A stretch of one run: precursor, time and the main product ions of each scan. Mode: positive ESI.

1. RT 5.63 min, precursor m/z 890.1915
#MZ INTENSITY
120.0875 84
137.0848 65
181.0977 107
183.1494 202
211.1450 99
226.1196 78
227.1009 66
268.1654 94
269.1716 917
286.1717 67
295.0958 68
316.1716 67
318.1474 81
334.1920 70
354.1739 115
425.2534 70
461.1716 75
462.9500 74
484.7895 73
520.3095 95
534.0303 69
576.2706 65
578.2913 85
615.0235 70
644.0081 999
648.4440 84
683.3802 72
689.3704 64
698.3567 70
701.3979 67
733.0092 67
776.4551 69
776.8240 67
780.6655 77
797.9462 84
869.2102 70

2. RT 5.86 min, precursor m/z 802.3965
#MZ INTENSITY
220.0370 226
250.0483 45
337.2729 999
338.2793 338
556.3032 59

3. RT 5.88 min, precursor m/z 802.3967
#MZ INTENSITY
220.0369 299
250.0450 67
268.0570 42
337.2733 999
338.2754 260
430.1093 54
448.1245 58
466.1278 44
556.2992 165

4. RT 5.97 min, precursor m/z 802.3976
#MZ INTENSITY
106.0662 56
122.0583 62
140.0708 96
152.0704 195
188.0926 66
220.0365 158
250.0453 49
294.0770 66
337.2740 999
338.2794 228
538.2908 182
539.2928 82
556.3010 881
557.3041 209
558.3104 50
568.2972 56
586.3127 101
587.3239 42
604.3243 69
766.3774 76
784.3890 41
802.4020 52

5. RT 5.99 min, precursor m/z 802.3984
#MZ INTENSITY
122.0618 54
140.0727 100
152.0690 76
170.0807 56
188.0901 67
220.0378 136
294.0797 54
337.2740 999
338.2770 239
478.2946 41
538.2955 162
556.3018 688
557.3087 202
558.3082 57
586.3155 150
604.3273 55

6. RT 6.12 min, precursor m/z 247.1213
#MZ INTENSITY
112.9897 165
117.0114 180
152.0214 283
156.0755 175
211.1015 847
214.9339 213
229.0783 199
229.1101 756
230.1348 152
247.1217 999

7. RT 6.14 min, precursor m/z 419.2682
#MZ INTENSITY
211.1018 141
229.1105 99
247.1226 586
248.1254 54
265.1316 999
283.1433 79

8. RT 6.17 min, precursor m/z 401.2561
#MZ INTENSITY
133.9725 73
136.9304 57
172.9409 74
187.0715 78
189.0414 58
191.0243 78
192.9532 54
211.1017 259
221.0318 61
228.9765 65
229.0590 70
229.1088 216
233.1865 70
240.0795 60
247.0874 78
247.1227 542
248.9804 56
249.1614 124
261.0150 62
265.1336 999
266.1321 188
274.0839 61
281.9003 58
283.0777 69
283.1457 142
287.0211 76
306.1209 62
310.2260 56
313.9424 61
320.9861 57
327.1849 126
337.1995 85
356.9330 53
359.2569 63
378.2560 53
385.2744 74

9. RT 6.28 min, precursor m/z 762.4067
#MZ INTENSITY
106.0658 79
122.0589 165
140.0705 97
152.0740 77
170.0840 45
184.0701 205
185.0730 57
188.0928 63
220.0366 101
276.0634 56
369.2600 46
438.2924 87
473.2001 55
498.2885 49
516.3088 999
517.3086 295
528.3155 54
546.3167 209
547.3333 51
564.3325 101
726.3757 46

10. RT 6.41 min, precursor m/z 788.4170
#MZ INTENSITY
122.0595 122
134.0622 46
140.0674 48
152.0704 80
184.0723 286
188.0932 59
220.0378 119
250.0472 41
276.0629 165
292.2958 40
306.0789 63
350.1410 102
464.3144 117
511.3340 73
524.3118 82
542.3245 999
543.3295 317
544.3191 94
572.3288 117
573.3299 72
590.3448 62
603.5282 93
752.4316 41

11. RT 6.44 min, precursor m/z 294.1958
#MZ INTENSITY
109.1016 54
131.0023 223
149.0126 268
167.0215 392
185.0331 85
223.0484 168
239.1298 129
257.1420 452
257.2116 51
258.1434 57
275.1517 999
276.1539 111

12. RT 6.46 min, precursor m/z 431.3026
#MZ INTENSITY
109.1028 69
112.0279 244
131.0032 283
132.0071 40
149.0128 362
165.1649 48
167.0210 530
183.1720 82
203.1116 306
223.0480 844
224.0533 67
239.1298 177
257.1432 292
257.2108 96
258.1431 62
275.1531 999
276.1603 96
293.1616 241
294.1925 398
294.6971 75
295.2028 55
313.1742 85
331.1800 434
332.1791 70
349.1896 587
350.1950 108
367.1927 46

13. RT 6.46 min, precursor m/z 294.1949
#MZ INTENSITY
86.9790 55
95.0840 40
98.9757 65
98.9881 50
103.0219 45
112.0261 101
112.9916 137
116.0556 54
119.0018 43
119.0871 49
131.0018 598
149.0104 187
155.0435 52
167.0214 394
173.1313 44
185.0317 62
192.9933 40
206.9974 40
223.0469 297
239.1311 373
240.1380 61
241.0631 49
242.8255 44
257.1435 217
257.2045 79
258.1422 68
275.1546 999
276.1573 124
279.1462 70

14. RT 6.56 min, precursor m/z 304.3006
#MZ INTENSITY
91.0555 602
130.9997 44
212.2371 999
213.2382 140
265.1353 52
275.1512 51
304.2978 488

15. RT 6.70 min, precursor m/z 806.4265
#MZ INTENSITY
122.0597 62
140.0689 99
152.0693 121
170.0791 78
220.0369 76
294.0795 56
324.0858 78
341.3046 999
342.3112 143
350.1547 43
482.3231 73
542.3293 78
543.3279 61
560.3330 775
561.3344 224
590.3452 154
608.3557 55

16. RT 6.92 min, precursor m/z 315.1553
#MZ INTENSITY
98.9876 50
105.0335 120
113.9678 48
149.0608 74
151.0240 47
199.1035 47
207.0807 61
209.0304 44
215.0192 53
229.0618 41
239.1317 137
255.1042 51
257.1443 310
258.1506 46
271.0956 63
273.1338 41
275.1514 999
276.1538 78
277.1784 52
281.0960 46
291.1240 79
293.1617 373
309.1380 80
311.1729 87

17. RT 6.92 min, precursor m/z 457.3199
#MZ INTENSITY
239.1329 143
257.1430 209
275.1529 999
276.1561 118
277.1873 51
293.1636 431
294.1708 43
311.1721 49

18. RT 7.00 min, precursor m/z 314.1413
#MZ INTENSITY
95.0507 48
101.0011 44
105.0349 127
106.0266 52
126.1022 45
147.1152 53
149.0591 467
163.0814 41
174.9951 51
189.0072 56
195.0546 41
219.1776 42
239.1327 150
257.1414 308
269.0850 75
271.1001 56
275.1526 999
276.1556 107
281.1172 41
287.1462 41
291.1237 105
293.1284 50
293.1642 517
309.1307 51

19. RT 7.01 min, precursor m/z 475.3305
#MZ INTENSITY
239.1313 141
240.1353 48
257.1418 165
275.1523 999
276.1583 133
293.1630 334
294.1632 69
311.1782 54

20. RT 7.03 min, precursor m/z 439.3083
#MZ INTENSITY
201.1865 64
239.1355 120
257.1425 454
258.1427 63
273.0712 40
275.1535 999
276.1595 140
293.1635 692
311.1749 75

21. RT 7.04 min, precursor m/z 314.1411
#MZ INTENSITY
95.0847 55
105.0366 124
120.0863 64
149.0573 157
166.1149 43
174.9905 63
239.1347 49
255.1005 46
257.1420 356
269.0845 40
271.1001 161
275.1530 999
276.1568 171
277.1917 48
293.1646 281
311.1718 73

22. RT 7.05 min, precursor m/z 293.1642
#MZ INTENSITY
239.1312 360
257.1410 286
258.1461 59
275.1529 999
276.1569 203
277.1559 69
293.1620 377

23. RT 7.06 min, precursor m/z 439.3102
#MZ INTENSITY
112.9827 58
136.9342 51
138.9680 46
147.9085 43
184.0303 43
192.9537 43
219.2000 64
231.0839 48
239.1284 191
240.1385 82
257.1375 48
258.1483 62
268.9049 41
269.0378 47
275.1523 999
276.1509 129
277.1631 79
293.1622 341
311.1744 73
316.1686 53
319.9984 53
342.3054 50
353.2079 60
357.2180 59
363.2295 47
379.0674 41
389.0865 43
431.1629 44

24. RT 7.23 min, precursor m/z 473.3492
#MZ INTENSITY
112.0272 189
121.0351 48
131.0018 172
149.0112 311
167.0223 341
168.0261 48
185.0324 79
217.1292 466
218.1269 40
223.0499 873
224.0541 84
267.1633 192
285.1734 319
285.2421 198
286.1785 49
303.1825 999
304.1850 224
321.1927 228
322.2245 507
322.7283 199
341.2012 42
359.2104 520
360.2192 88
377.2211 550
378.2208 51
473.3495 48

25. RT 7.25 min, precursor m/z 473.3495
#MZ INTENSITY
96.0883 41
109.0971 112
112.0288 69
117.0212 45
131.0021 178
137.1301 77
149.0145 225
153.0069 69
167.0194 183
168.0233 53
169.0278 41
178.9896 41
217.1254 564
218.1287 46
223.0481 735
226.1354 50
267.1613 211
281.1153 53
285.1729 432
285.2449 175
286.1762 55
294.7160 57
303.1845 999
304.1890 72
321.1958 186
322.2286 510
322.7358 88
323.2275 85
324.2238 72
339.2250 50
359.2133 426
360.2122 62
375.2854 45
377.2215 392
378.2212 116
381.2132 45

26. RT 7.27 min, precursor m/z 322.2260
#MZ INTENSITY
123.1166 51
131.0029 151
145.9927 53
149.0154 329
164.9991 62
167.0221 317
171.0089 59
180.1136 64
181.0213 63
185.0286 62
205.0395 60
205.1564 54
210.9828 51
211.2053 50
215.0370 59
220.8776 70
223.0477 176
229.2154 75
241.0654 80
248.2239 58
256.1375 64
265.1417 82
267.1631 147
279.1432 68
285.1746 269
285.2424 179
286.1729 73
287.2554 49
293.1870 60
299.1205 54
301.1702 294
303.1847 999
303.2215 54
304.1845 182

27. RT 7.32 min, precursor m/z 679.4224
#MZ INTENSITY
184.0754 250
267.1657 206
285.1791 277
287.8384 55
301.1406 70
303.1843 999
304.1891 130
305.1894 63
321.1943 274
323.1982 59
337.0992 74
339.2224 52
341.2036 191
342.2065 140
351.2583 82
354.1982 48
357.2258 52
359.2094 427
360.2130 130
361.2169 45
365.1508 68
375.2487 310
377.1743 74
377.2183 137
397.0552 55
397.1863 76
413.1931 52
428.6753 49
430.3197 51
492.3287 68
551.3953 76
569.4079 309
569.4807 47
570.4094 103
643.4462 57
677.3996 108

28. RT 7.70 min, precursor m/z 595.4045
#MZ INTENSITY
317.1794 843
318.1848 122
335.1911 999
336.1937 183

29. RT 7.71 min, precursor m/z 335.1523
#MZ INTENSITY
98.9733 86
114.9475 83
116.9849 95
128.9870 151
131.0012 173
140.9831 342
149.0124 145
149.0630 174
150.0643 104
153.9971 105
154.9971 182
156.9934 98
159.0133 145
163.0059 125
167.0074 136
168.9771 93
169.0144 171
170.9926 223
171.0246 132
174.9883 288
176.9830 112
177.0222 115
184.9823 103
189.0056 220
190.9973 87
193.0181 94
195.0351 85
201.0051 101
229.0673 99
243.0815 92
279.1343 94
283.1064 84
317.1794 999
318.1809 241
329.1174 140
333.1546 202

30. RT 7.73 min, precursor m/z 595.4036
#MZ INTENSITY
301.1999 45
317.1786 830
318.1828 168
335.1897 999
336.1939 228

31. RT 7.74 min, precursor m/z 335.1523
#MZ INTENSITY
128.9817 80
131.0044 117
140.9844 206
143.0020 114
146.9958 82
151.0242 179
153.9934 84
156.9823 82
157.0129 116
161.0101 198
163.0055 80
164.9951 80
167.0016 187
172.9880 87
174.9890 160
176.9847 139
178.9785 84
179.0151 116
183.0320 123
185.0102 163
189.0061 152
190.9997 106
198.9977 123
200.0275 110
201.0207 120
202.9971 95
203.0627 106
209.0872 86
223.0407 85
225.0395 87
226.0479 144
279.0876 83
317.1793 999
318.1782 209
331.1374 89
333.1501 99

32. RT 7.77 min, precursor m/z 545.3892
#MZ INTENSITY
317.1786 807
318.1832 163
335.1891 999
336.1940 228

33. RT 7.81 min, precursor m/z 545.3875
#MZ INTENSITY
155.0351 42
317.1807 732
318.1814 48
335.1902 999
336.1942 112
337.1992 45
353.2043 52

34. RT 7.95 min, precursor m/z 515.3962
#MZ INTENSITY
109.0983 65
112.0282 284
121.0316 56
131.0009 185
149.0123 125
167.0225 251
191.0345 59
212.1405 54
223.0491 680
224.0514 95
225.0595 49
231.1424 640
232.1390 93
239.2471 77
240.1543 127
295.1953 103
296.1974 99
313.2039 431
313.2863 47
314.2076 73
314.2768 47
331.2169 999
332.2197 112
333.2202 55
349.2327 127
350.2586 644
350.7594 270
351.1622 53
351.2572 57
352.2547 56
359.2611 48
387.2424 479
388.2484 115
389.2487 72
405.2545 294
406.2582 97

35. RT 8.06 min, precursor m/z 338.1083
#MZ INTENSITY
116.9827 273
130.9970 454
132.9946 305
139.0056 228
140.9887 374
142.9983 413
144.9922 229
149.0084 229
151.0042 545
153.9919 192
157.0146 309
167.0179 202
167.0375 313
169.0176 380
170.9952 419
174.9902 537
176.9885 223
179.0381 275
182.9919 298
183.0467 202
185.0114 377
186.9870 194
189.0091 999
191.0023 424
191.0367 215
193.0665 196
194.9942 211
199.0045 313
199.0514 210
200.0228 204
203.0221 409
209.0870 219
223.0247 253
223.0959 205
319.1944 664
331.2233 228

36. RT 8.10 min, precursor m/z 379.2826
#MZ INTENSITY
142.9806 33
158.9936 68
162.1031 36
163.0081 70
165.0197 35
165.0626 40
170.9928 68
171.9963 39
174.9863 109
176.9854 52
183.0356 50
184.9850 51
186.0088 40
189.0105 59
191.0000 56
197.1019 31
198.0568 41
199.0494 57
201.0041 49
203.0024 43
211.0289 90
215.1324 33
219.0425 84
219.0702 38
223.0425 37
231.0963 33
240.0562 45
242.0715 31
333.1697 35
335.1384 35
335.1641 39
337.1768 73
337.2324 38
377.1827 31
377.2625 35
379.2823 999

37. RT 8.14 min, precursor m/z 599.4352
#MZ INTENSITY
319.1931 262
337.2054 999
338.2099 132
355.2154 167

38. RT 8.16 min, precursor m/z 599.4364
#MZ INTENSITY
319.1937 289
320.1961 59
337.2057 999
338.2090 229
355.2170 184

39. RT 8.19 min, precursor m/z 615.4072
#MZ INTENSITY
181.0520 47
189.0081 62
225.0434 80
235.0960 48
239.0626 92
333.1464 80
333.1656 80
334.1692 357
335.1667 999
336.1721 58
337.1673 305
338.1712 42
351.1607 71
352.1737 94
353.1788 176

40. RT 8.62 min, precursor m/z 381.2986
#MZ INTENSITY
116.9828 172
140.9877 176
143.0023 371
144.9952 242
145.0172 371
149.0110 300
153.0203 413
155.0165 230
156.9799 162
157.0184 251
161.0106 379
163.0270 150
167.0346 334
169.0223 281
170.9942 452
171.0318 328
174.9928 838
176.9873 280
179.0359 294
181.0522 361
183.0373 180
185.0112 663
186.0184 147
187.0066 431
189.0049 999
191.0004 552
195.0694 245
197.0630 147
199.0271 573
201.0250 255
203.0224 460
213.0404 239
239.0586 222
253.0696 179
339.2231 180
381.2972 320

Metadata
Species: Homo sapiens
MS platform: maXis
Study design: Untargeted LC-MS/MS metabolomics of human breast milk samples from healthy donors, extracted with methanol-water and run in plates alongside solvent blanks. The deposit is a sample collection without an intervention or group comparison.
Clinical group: healthy
Method: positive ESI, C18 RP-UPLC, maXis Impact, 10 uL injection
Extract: methanol-water (4:1)
Material: breast milk
Keywords: breast milk, GNPS, SEED CMI
